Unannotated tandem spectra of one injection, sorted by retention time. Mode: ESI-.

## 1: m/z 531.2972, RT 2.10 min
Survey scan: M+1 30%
61.9854 (40) 78.9202 (116) 122.9746 (27) 152.9953 (27) 227.0299 (27) 259.2366 (67) 303.2330 (999) 335.2931 (152) 472.2188 (115) 487.2420 (92)

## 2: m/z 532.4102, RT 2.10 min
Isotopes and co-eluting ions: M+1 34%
59.0136 (357) 78.9164 (285) 180.0363 (214) 255.2315 (449) 303.2306 (999) 304.2347 (714) 336.2923 (285) 431.2909 (955) 473.3035 (285) 488.2444 (285)

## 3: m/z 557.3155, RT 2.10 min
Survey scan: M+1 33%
59.0136 (48) 122.9761 (146) 152.9918 (95) 171.0054 (48) 227.0320 (48) 245.0305 (48) 304.2323 (71) 329.2401 (999) 431.2909 (95) 456.3044 (71)

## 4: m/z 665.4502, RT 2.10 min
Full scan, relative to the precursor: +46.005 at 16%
78.9626 (97) 122.9761 (97) 152.9918 (883) 171.0036 (97) 227.1993 (484) 301.2175 (194) 329.2529 (484) 363.1912 (999) 381.2056 (627) 557.2914 (484)

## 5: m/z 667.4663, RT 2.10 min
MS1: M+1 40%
78.9626 (250) 152.9883 (500) 227.2014 (250) 255.2315 (624) 275.1982 (500) 363.1885 (500) 381.2028 (250) 391.2250 (999) 409.2308 (375) 411.1862 (250)

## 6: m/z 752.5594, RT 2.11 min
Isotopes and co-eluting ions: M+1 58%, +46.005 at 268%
110.9818 (161) 122.9777 (323) 137.9771 (161) 152.9918 (161) 255.2337 (484) 275.1982 (999) 301.2199 (323) 303.2330 (323) 391.2305 (323) 667.4426 (484)

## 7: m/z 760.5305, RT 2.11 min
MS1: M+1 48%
122.9746 (81) 206.0223 (81) 275.2122 (163) 277.2231 (244) 279.2249 (244) 301.2126 (999) 303.2306 (804) 476.2737 (163) 710.4764 (407) 752.5358 (405)

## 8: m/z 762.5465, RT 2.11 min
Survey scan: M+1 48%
257.2245 (67) 277.2090 (50) 281.2457 (286) 301.2175 (999) 302.2207 (50) 303.2354 (67) 478.2939 (193) 480.2474 (67) 712.4893 (50) 760.4710 (161)

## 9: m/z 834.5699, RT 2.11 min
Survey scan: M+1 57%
79.9585 (36) 275.2005 (108) 281.2363 (72) 301.2151 (354) 724.4639 (72) 760.4943 (875) 762.4991 (999) 762.8407 (72) 775.4642 (108) 784.4793 (108)

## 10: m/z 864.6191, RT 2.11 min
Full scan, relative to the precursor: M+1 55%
59.0136 (12) 281.2410 (12) 301.2199 (46) 303.2330 (12) 743.4461 (12) 790.5367 (999) 802.5542 (25)

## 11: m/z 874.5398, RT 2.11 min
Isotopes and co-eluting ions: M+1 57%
94.9844 (46) 122.9761 (650) 301.2224 (62) 693.4760 (46) 724.4904 (62) 764.5106 (99) 790.5406 (999) 800.5211 (77) 817.5568 (46) 864.5551 (174)

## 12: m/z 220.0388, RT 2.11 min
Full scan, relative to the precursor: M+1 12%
59.0126 (18) 79.9573 (280) 80.9645 (999) 94.0281 (18) 106.9784 (18) 112.0369 (43) 121.9932 (39) 124.0037 (35) 133.9918 (42) 202.0179 (59)

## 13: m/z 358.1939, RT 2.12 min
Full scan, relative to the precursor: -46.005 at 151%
59.0169 (666) 61.9910 (666) 85.0653 (333) 122.9715 (333) 123.9865 (333) 126.9062 (333) 164.0737 (666) 180.0344 (999) 183.1116 (666) 314.0911 (666)

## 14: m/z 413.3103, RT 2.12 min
59.0179 (250) 61.9910 (250) 79.9598 (250) 83.0144 (500) 96.9614 (250) 122.9777 (250) 124.0069 (250) 137.9887 (500) 157.0528 (250) 255.2405 (999)

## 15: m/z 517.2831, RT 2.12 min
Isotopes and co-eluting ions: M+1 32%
61.9877 (112) 63.9941 (56) 122.9730 (84) 153.0005 (56) 195.0051 (84) 213.0135 (56) 259.2480 (84) 289.2202 (56) 303.2331 (999) 499.2391 (444)

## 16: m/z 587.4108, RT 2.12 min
91.0528 (646) 135.0415 (280) 303.2282 (224) 451.3350 (415) 483.1839 (541) 484.1914 (224) 499.2768 (112) 511.1628 (999) 512.1768 (112) 543.2094 (168)

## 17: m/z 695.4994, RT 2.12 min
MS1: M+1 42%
122.9699 (166) 152.9918 (249) 243.0065 (166) 255.2248 (332) 276.1992 (166) 277.2231 (166) 391.2251 (999) 409.2366 (332) 439.2186 (249) 511.1787 (249)

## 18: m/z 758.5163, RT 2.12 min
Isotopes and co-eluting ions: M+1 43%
257.2471 (95) 275.2006 (95) 277.2161 (408) 301.2127 (999) 303.2331 (236) 474.2641 (95) 483.2704 (95) 695.4464 (447) 708.4590 (95) 714.2460 (95)

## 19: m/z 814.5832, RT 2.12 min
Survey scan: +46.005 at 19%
255.2338 (61) 277.2091 (67) 667.4319 (56) 693.4429 (152) 694.4498 (105) 737.4808 (52) 739.5125 (28) 740.5217 (999) 752.5244 (163) 764.5186 (395)

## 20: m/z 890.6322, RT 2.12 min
137.9838 (150) 301.2224 (74) 719.4609 (59) 740.5141 (217) 745.4708 (106) 792.5375 (999) 804.5541 (145) 816.5488 (805) 828.5796 (111) 866.5853 (271)

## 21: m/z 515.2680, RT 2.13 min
61.9888 (999) 62.9841 (38) 112.9834 (38) 122.9762 (38) 195.0090 (95) 203.1801 (38) 257.2268 (76) 301.2151 (260) 453.3285 (57) 497.2316 (76)

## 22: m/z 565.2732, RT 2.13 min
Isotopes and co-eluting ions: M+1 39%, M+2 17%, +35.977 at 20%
61.9877 (53) 112.9595 (53) 122.9746 (79) 152.9866 (53) 227.0426 (53) 255.2316 (166) 483.2734 (647) 503.2537 (79) 521.2585 (105) 547.2323 (999)

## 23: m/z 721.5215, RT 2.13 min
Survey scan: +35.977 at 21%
78.9564 (399) 255.2271 (999) 281.2387 (399) 301.2127 (799) 302.2184 (799) 303.2380 (799) 409.2309 (600) 483.2734 (600) 521.2425 (600) 547.2355 (999)

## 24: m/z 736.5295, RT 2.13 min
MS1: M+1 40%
140.0100 (42) 255.2338 (211) 257.2246 (42) 301.2151 (999) 303.2380 (42) 329.2478 (31) 452.2759 (186) 498.2662 (42) 673.3154 (31) 734.4805 (90)

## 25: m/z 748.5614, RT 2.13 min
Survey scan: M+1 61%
255.2293 (134) 257.2246 (67) 267.2233 (67) 301.2151 (881) 303.2380 (101) 329.2529 (134) 452.2849 (67) 464.3063 (67) 674.5084 (101) 736.4889 (999)

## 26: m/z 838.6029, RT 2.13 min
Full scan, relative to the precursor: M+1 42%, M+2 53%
255.2293 (13) 301.2176 (45) 764.5186 (999)

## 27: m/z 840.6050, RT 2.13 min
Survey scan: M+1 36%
301.2151 (44) 303.2282 (56) 693.4503 (30) 719.4647 (99) 720.4602 (56) 764.5186 (288) 766.5327 (999) 778.5395 (128) 790.5250 (36) 838.5646 (36)

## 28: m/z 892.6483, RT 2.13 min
87.0061 (49) 137.9838 (133) 303.2282 (53) 719.4685 (125) 720.4753 (126) 766.5365 (999) 778.5395 (150) 790.5369 (72) 818.5619 (481) 840.5640 (156)

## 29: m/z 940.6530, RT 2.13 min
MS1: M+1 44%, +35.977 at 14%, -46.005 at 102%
91.0554 (175) 137.9854 (350) 138.9859 (175) 161.0457 (350) 762.5343 (175) 790.5408 (999) 818.5619 (688) 866.5894 (175) 878.5530 (175) 892.6211 (436)

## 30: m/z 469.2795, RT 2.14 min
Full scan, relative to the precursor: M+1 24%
78.9602 (15) 120.9726 (15) 122.9762 (23) 138.9794 (23) 152.9937 (55) 194.9993 (54) 213.0156 (49) 241.2180 (23) 255.2317 (999) 451.2426 (256)

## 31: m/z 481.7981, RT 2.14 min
94.9845 (259) 122.9762 (389) 137.9855 (130) 152.9884 (130) 171.0111 (130) 255.2317 (999) 376.0623 (130) 451.2337 (518) 463.2655 (130) 464.2763 (259)

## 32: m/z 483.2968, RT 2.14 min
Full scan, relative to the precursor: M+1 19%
152.9954 (95) 227.0322 (29) 245.0417 (27) 255.2384 (999)

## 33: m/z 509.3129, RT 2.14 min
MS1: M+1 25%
152.9971 (55) 227.0322 (24) 245.0373 (17) 255.2339 (999) 281.2483 (632) 483.2737 (382)

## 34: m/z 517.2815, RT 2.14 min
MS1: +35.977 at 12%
78.9565 (17) 122.9778 (25) 153.0006 (25) 195.0072 (17) 205.1943 (17) 213.0218 (17) 281.2483 (999) 303.2332 (364) 499.2457 (81) 509.2870 (233)

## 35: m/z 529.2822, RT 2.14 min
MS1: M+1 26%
59.0115 (34) 122.9793 (34) 152.9971 (51) 203.1802 (34) 245.0439 (51) 257.2247 (211) 301.2177 (999) 303.2332 (98) 304.2252 (34) 336.2848 (34)

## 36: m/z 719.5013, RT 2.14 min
78.9589 (93) 122.9809 (93) 255.2272 (371) 257.2337 (185) 301.2129 (999) 389.2016 (185) 417.2356 (371) 435.2431 (185) 483.2644 (185) 529.3173 (185)

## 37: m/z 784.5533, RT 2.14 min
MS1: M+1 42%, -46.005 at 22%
59.0126 (32) 227.1995 (65) 275.2007 (132) 301.2129 (17) 303.2308 (16) 452.2881 (11) 483.2583 (11) 500.2730 (11) 710.4769 (999) 719.4576 (15)

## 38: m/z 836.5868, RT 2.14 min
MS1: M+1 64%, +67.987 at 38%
253.2196 (20) 281.2483 (20) 301.2202 (95) 483.2644 (27) 716.5317 (107) 738.5082 (27) 762.4998 (999) 777.4620 (27) 786.5122 (33) 790.5492 (55)

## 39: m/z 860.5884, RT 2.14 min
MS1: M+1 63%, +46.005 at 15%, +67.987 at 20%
122.9778 (41) 275.2031 (55) 301.2055 (76) 710.4732 (141) 739.4288 (41) 762.5037 (379) 764.5267 (41) 786.5043 (999) 798.4992 (55) 836.5357 (103)

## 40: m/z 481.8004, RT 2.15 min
61.9910 (500) 71.0129 (428) 79.9548 (500) 80.9670 (428) 122.9731 (500) 152.9954 (999) 255.2407 (500) 267.2717 (500) 403.2632 (500) 464.2884 (999)

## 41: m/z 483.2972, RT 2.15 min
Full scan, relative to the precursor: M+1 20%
78.9602 (11) 152.9954 (307) 171.0074 (28) 227.0322 (93) 245.0439 (83) 255.2474 (999)

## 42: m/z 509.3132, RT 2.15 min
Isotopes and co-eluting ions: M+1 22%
152.9954 (82) 227.0300 (30) 245.0439 (21) 255.2384 (999) 281.2483 (712) 483.2737 (567)

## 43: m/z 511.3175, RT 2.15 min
59.0147 (142) 78.9627 (19) 122.9747 (19) 152.9954 (78) 154.9991 (37) 281.2459 (999) 282.2461 (157) 283.2598 (222) 451.3292 (872) 509.2870 (229)

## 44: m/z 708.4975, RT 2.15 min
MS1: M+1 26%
122.9747 (73) 227.2037 (526) 257.2225 (146) 275.2007 (73) 283.2527 (183) 301.2153 (999) 424.2459 (146) 451.3292 (287) 480.2417 (73) 511.3092 (110)

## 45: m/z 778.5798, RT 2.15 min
112.9850 (179) 122.9762 (179) 255.2362 (268) 301.2129 (999) 303.2284 (268) 315.2255 (179) 317.2046 (179) 657.4496 (268) 704.5187 (522) 708.4744 (709)

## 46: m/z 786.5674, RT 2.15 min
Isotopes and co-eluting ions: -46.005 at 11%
227.2016 (78) 277.2210 (78) 301.2202 (19) 483.2768 (15) 665.4225 (49) 666.4161 (22) 711.4962 (15) 712.4936 (999) 724.4796 (92) 736.4969 (107)

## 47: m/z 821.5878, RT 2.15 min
301.2153 (184) 483.2675 (307) 667.4286 (245) 700.4922 (184) 714.5056 (908) 726.5123 (184) 736.4779 (184) 738.5120 (245) 764.5190 (999) 788.5590 (245)

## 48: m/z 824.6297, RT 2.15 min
59.0158 (21) 241.2137 (16) 301.2202 (133) 466.2951 (16) 483.2706 (32) 736.4703 (21) 750.5099 (999) 762.5231 (16) 764.5228 (213) 765.4790 (16)

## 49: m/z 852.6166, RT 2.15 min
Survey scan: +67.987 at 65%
122.9762 (118) 241.2158 (86) 255.2384 (69) 301.2202 (86) 329.2531 (51) 750.4984 (503) 764.5190 (166) 778.5320 (999) 792.5260 (107) 824.5479 (69)

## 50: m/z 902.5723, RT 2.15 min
79.9561 (43) 94.9776 (64) 122.9762 (999) 483.2675 (43) 710.4769 (43) 721.4794 (43) 752.5209 (43) 766.5447 (43) 778.5399 (184) 852.5897 (64)

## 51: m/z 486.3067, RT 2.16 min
152.9952 (32) 245.0414 (21) 255.2359 (999) 256.2359 (84) 257.2357 (32) 258.2397 (44) 483.2732 (449)

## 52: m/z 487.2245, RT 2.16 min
78.9589 (60) 152.9987 (90) 154.0016 (60) 154.9955 (60) 247.0451 (60) 255.2269 (544) 256.2337 (858) 257.2379 (999) 258.2442 (353) 259.2433 (391)

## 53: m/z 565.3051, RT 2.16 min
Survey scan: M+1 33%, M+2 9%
122.9761 (28) 152.9917 (46) 227.0340 (50) 255.2336 (432) 481.7698 (28) 483.2670 (999) 487.2759 (37) 493.2595 (28) 521.2486 (37) 547.2254 (272)

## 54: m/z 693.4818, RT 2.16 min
78.9639 (282) 152.9987 (282) 208.0625 (188) 255.2336 (591) 275.2004 (188) 281.2503 (188) 391.2193 (782) 409.2392 (376) 483.2639 (999) 547.2286 (282)

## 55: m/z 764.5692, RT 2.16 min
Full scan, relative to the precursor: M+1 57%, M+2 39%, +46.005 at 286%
227.1971 (193) 255.2314 (211) 301.2198 (461) 303.2329 (207) 480.2965 (85) 643.4283 (111) 690.5073 (999) 693.4425 (85) 702.4976 (139) 714.4860 (103)

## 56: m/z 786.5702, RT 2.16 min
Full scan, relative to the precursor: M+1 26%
227.1992 (122) 275.1911 (24) 277.2136 (89) 301.2125 (84) 452.2846 (24) 690.5147 (74) 712.4853 (999) 724.4825 (39) 736.4923 (327) 764.5220 (97)

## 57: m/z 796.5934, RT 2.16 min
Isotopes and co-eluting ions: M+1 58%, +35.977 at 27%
59.0168 (60) 257.2267 (60) 277.2206 (60) 301.2125 (182) 483.2732 (80) 712.4853 (504) 722.5208 (999) 736.4999 (447) 739.5045 (100) 786.5153 (100)

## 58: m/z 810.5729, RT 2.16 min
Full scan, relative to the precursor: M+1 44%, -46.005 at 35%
227.1971 (24) 301.2101 (75) 722.5057 (14) 736.4885 (999)

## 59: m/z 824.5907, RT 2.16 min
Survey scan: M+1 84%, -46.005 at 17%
59.0114 (21) 227.1992 (29) 241.2177 (29) 257.2357 (21) 301.2149 (200) 736.4885 (678) 750.5091 (999) 764.5297 (162) 767.5286 (36) 810.5279 (98)

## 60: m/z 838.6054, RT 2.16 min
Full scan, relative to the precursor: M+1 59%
255.2292 (11) 301.2149 (51) 750.5091 (17) 764.5220 (999)

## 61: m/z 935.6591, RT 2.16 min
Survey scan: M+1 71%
255.2359 (24) 257.2222 (12) 301.2198 (66) 451.2451 (86) 480.3150 (12) 483.2732 (741) 508.2753 (12) 764.5181 (999) 779.4764 (18) 838.5560 (97)

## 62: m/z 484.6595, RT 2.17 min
152.9969 (51) 227.0361 (11) 245.0458 (11) 255.2359 (317) 256.2382 (999)

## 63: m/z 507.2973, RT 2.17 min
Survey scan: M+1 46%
122.9761 (10) 152.9935 (23) 227.0319 (18) 245.0370 (10) 255.2336 (393) 256.2359 (999) 279.2318 (121) 484.2777 (400)

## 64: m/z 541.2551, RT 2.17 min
87.0074 (130) 89.0139 (65) 122.9776 (65) 152.9830 (65) 213.0031 (65) 245.0458 (130) 255.2292 (482) 279.2365 (259) 483.2639 (999) 507.2810 (259)

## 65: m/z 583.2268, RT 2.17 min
61.9876 (284) 131.0652 (284) 172.9589 (425) 178.8822 (425) 236.9264 (709) 475.1487 (888) 483.2577 (425) 492.1490 (999) 535.1784 (567) 547.1826 (709)

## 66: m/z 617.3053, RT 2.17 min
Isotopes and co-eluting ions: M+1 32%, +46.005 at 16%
78.9564 (103) 152.9935 (999) 171.0072 (154) 303.2329 (257) 313.0358 (351) 457.2263 (154) 513.2043 (154) 541.1900 (451) 573.2112 (205) 583.1897 (623)

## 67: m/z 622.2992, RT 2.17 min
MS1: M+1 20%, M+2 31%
61.9887 (13) 79.9572 (26) 80.9657 (26) 93.9695 (26) 137.9854 (999) 255.2314 (26) 313.0457 (13) 483.2762 (165) 541.1671 (13) 617.2747 (42)

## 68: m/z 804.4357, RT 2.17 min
227.0361 (37) 255.2359 (37) 267.2278 (37) 483.2701 (999) 484.2684 (37) 683.4721 (37) 730.5283 (107) 736.4847 (55) 752.5316 (55) 793.5620 (73)

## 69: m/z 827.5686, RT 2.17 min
61.9898 (169) 122.9714 (112) 483.2762 (281) 706.4514 (169) 752.4969 (169) 753.5266 (999) 765.5365 (225) 766.5516 (169) 767.5363 (169) 827.5682 (355)

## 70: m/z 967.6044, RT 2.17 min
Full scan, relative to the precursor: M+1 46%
483.2732 (999)

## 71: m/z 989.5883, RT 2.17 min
255.2314 (14) 483.2732 (999)

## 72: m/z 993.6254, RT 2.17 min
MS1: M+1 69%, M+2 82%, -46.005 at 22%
241.9451 (20) 255.2336 (40) 281.2480 (20) 483.0909 (20) 483.2670 (999) 484.2839 (40) 507.2556 (20) 509.2833 (921) 815.5367 (40) 989.5173 (800)

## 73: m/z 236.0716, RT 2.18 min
45.0032 (94) 79.9548 (850) 80.9657 (999) 83.0169 (140) 106.9799 (541) 110.0629 (94) 124.0100 (758) 136.0100 (94) 152.0027 (638) 172.0988 (94)

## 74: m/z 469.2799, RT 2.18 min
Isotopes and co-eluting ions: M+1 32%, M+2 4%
120.9663 (13) 122.9793 (32) 138.9843 (13) 152.9936 (55) 195.0032 (86) 213.0176 (82) 231.0261 (13) 241.2114 (19) 255.2294 (999) 451.2425 (400)

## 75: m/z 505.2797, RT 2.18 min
59.0126 (86) 152.9971 (609) 192.9891 (129) 227.0342 (999) 255.2294 (430) 267.0167 (525) 277.2185 (745) 309.2706 (129) 451.2365 (215) 469.2462 (172)

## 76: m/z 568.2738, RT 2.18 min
122.9793 (131) 152.9953 (131) 224.0647 (87) 227.0363 (131) 245.0438 (87) 255.2271 (307) 267.0190 (87) 268.0349 (87) 277.2209 (87) 483.2705 (999)

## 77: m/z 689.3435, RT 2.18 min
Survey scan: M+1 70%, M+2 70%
122.9731 (31) 205.0252 (999) 227.1952 (31) 236.0254 (31) 255.2383 (92) 256.2361 (62) 391.2279 (31) 483.2581 (123) 509.2964 (62) 568.2530 (62)

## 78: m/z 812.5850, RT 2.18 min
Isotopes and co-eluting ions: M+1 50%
227.2036 (10) 255.2294 (13) 275.1983 (59) 303.2282 (20) 691.4313 (24) 692.4442 (16) 738.5041 (999) 750.5059 (28)

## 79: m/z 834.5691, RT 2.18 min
122.9715 (26) 275.2006 (43) 483.2705 (43) 691.4240 (34) 692.4183 (26) 738.5041 (999) 750.4827 (26) 753.4539 (26) 760.4830 (256) 812.5463 (84)

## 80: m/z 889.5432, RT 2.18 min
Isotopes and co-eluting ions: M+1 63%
93.9709 (38) 121.9932 (38) 122.9777 (77) 137.9871 (999) 275.2030 (38) 483.2736 (96) 739.5012 (57) 760.4907 (57) 815.5293 (206) 829.5509 (77)

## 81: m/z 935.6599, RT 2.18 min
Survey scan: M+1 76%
137.9838 (15) 255.2361 (15) 451.2455 (77) 483.2674 (999)

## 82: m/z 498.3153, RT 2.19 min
122.9793 (800) 124.0038 (200) 137.9921 (400) 258.2286 (200) 301.2176 (400) 302.2258 (999) 303.2332 (200) 304.2373 (200) 305.2505 (400) 386.1937 (200)

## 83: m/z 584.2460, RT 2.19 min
78.9614 (250) 122.9777 (749) 152.9971 (749) 255.2406 (500) 476.1451 (500) 483.2797 (999) 498.2820 (749) 518.1767 (500) 536.1838 (500) 566.1946 (500)

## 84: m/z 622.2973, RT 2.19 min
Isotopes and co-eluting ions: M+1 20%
79.9598 (26) 80.9670 (33) 93.9750 (13) 119.9745 (13) 137.9838 (999) 255.2361 (26) 483.2674 (211) 562.2324 (13) 584.2053 (26)

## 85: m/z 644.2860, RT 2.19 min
80.9670 (36) 122.9731 (72) 137.9871 (999) 152.9866 (36) 159.9650 (36) 192.0317 (72) 255.2294 (145) 313.9766 (109) 483.2705 (806) 581.2336 (72)

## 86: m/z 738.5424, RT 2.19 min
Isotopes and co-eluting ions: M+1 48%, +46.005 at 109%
227.1994 (356) 255.2316 (428) 275.1960 (284) 301.2103 (250) 302.2136 (221) 303.2282 (999) 391.2224 (286) 617.4149 (604) 664.4800 (433) 688.4931 (286)

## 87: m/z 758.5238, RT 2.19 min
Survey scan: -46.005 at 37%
273.0508 (303) 274.0595 (182) 277.2256 (182) 301.2152 (706) 303.2282 (242) 325.2085 (182) 474.2581 (182) 617.4219 (303) 684.4613 (748) 738.4965 (999)

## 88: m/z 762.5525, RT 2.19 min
227.2015 (159) 253.2173 (82) 257.2224 (24) 277.2162 (24) 281.2505 (133) 301.2176 (266) 478.2941 (35) 688.4931 (999) 710.4730 (75) 712.4858 (123)

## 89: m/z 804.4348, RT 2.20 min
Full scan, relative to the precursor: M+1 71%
255.2294 (51) 483.2643 (999) 683.4579 (67) 684.4540 (51) 722.4836 (51) 730.5289 (459) 742.5616 (67) 752.5245 (67) 754.5382 (67) 772.5167 (125)

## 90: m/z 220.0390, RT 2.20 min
79.9598 (325) 80.9670 (999) 84.0444 (27) 94.0336 (36) 106.9828 (27) 112.0473 (27) 121.9933 (27) 124.0100 (290) 133.9935 (36) 205.1319 (36)

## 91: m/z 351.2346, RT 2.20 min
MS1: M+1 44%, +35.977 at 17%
59.0126 (110) 78.9165 (110) 79.9548 (110) 85.0264 (608) 96.9600 (165) 97.0666 (110) 167.1100 (999) 207.1354 (275) 219.1029 (165) 255.2339 (165)

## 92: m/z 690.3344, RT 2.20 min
122.9715 (66) 124.0053 (132) 162.0156 (132) 167.1082 (132) 205.0272 (198) 206.0103 (999) 227.1994 (132) 235.1260 (132) 255.2339 (132) 483.2612 (132)

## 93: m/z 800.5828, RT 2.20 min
122.9793 (120) 241.2158 (48) 277.2139 (120) 679.4117 (96) 680.4377 (72) 726.5045 (999) 738.4927 (172) 740.5372 (174) 750.5290 (120) 794.5289 (72)

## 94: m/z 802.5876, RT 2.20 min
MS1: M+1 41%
483.2890 (205) 655.4259 (205) 681.4426 (205) 682.4481 (273) 726.5007 (340) 728.5172 (999) 740.5143 (340) 742.5387 (205) 750.5059 (205) 800.5573 (273)

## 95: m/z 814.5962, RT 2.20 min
255.2339 (57) 275.1983 (33) 277.2209 (61) 667.4321 (29) 693.4357 (75) 694.4575 (78) 737.5001 (32) 740.5220 (999) 752.5323 (126) 764.5149 (69)

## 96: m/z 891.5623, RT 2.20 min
137.9855 (941) 667.4575 (71) 693.4616 (71) 694.4797 (71) 739.5051 (71) 740.5296 (999) 752.5053 (137) 764.5305 (118) 814.5544 (182) 817.5774 (71)

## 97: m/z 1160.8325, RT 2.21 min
137.9888 (53) 255.2271 (18) 381.0604 (18) 407.1187 (18) 483.2736 (999) 483.3941 (18) 484.2720 (53) 831.5476 (18) 891.3622 (18) 891.5469 (35)

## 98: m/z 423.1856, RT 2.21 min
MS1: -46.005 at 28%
80.9708 (250) 94.9817 (250) 120.9694 (250) 122.9746 (500) 127.0503 (999) 138.0548 (250) 197.0988 (624) 226.1162 (250) 227.0978 (250) 325.1477 (500)

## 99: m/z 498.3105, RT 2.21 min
61.9877 (265) 83.0131 (265) 114.0540 (265) 122.9762 (265) 138.9744 (265) 142.0528 (265) 258.2263 (531) 284.2658 (265) 301.2225 (398) 302.2160 (999)

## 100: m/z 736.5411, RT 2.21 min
59.0147 (15) 227.1973 (217) 255.2316 (92) 257.2269 (26) 275.1983 (15) 301.2177 (334) 303.2283 (15) 329.2479 (15) 452.2760 (80) 662.4784 (999)

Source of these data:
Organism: Haliotis discus hannai
Instrument: ABI Sciex 5600 TripleTOF
Study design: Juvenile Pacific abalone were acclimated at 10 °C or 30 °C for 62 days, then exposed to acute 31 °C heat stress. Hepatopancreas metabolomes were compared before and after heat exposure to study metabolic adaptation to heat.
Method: negative ion mode, HILIC
Material: hepatopancreas
Treatment: 31 °C acute heat for 3 hours
Acclimation: 30 °C for 62 days
Run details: chromatography: HILIC; Acquity UPLC BEH Amide (100 x 2.1mm, 1.7µm)
Data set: Metabolomics Adaptation of Juvenile Pacific Abalone Haliotis discus hannai to Heat Stress
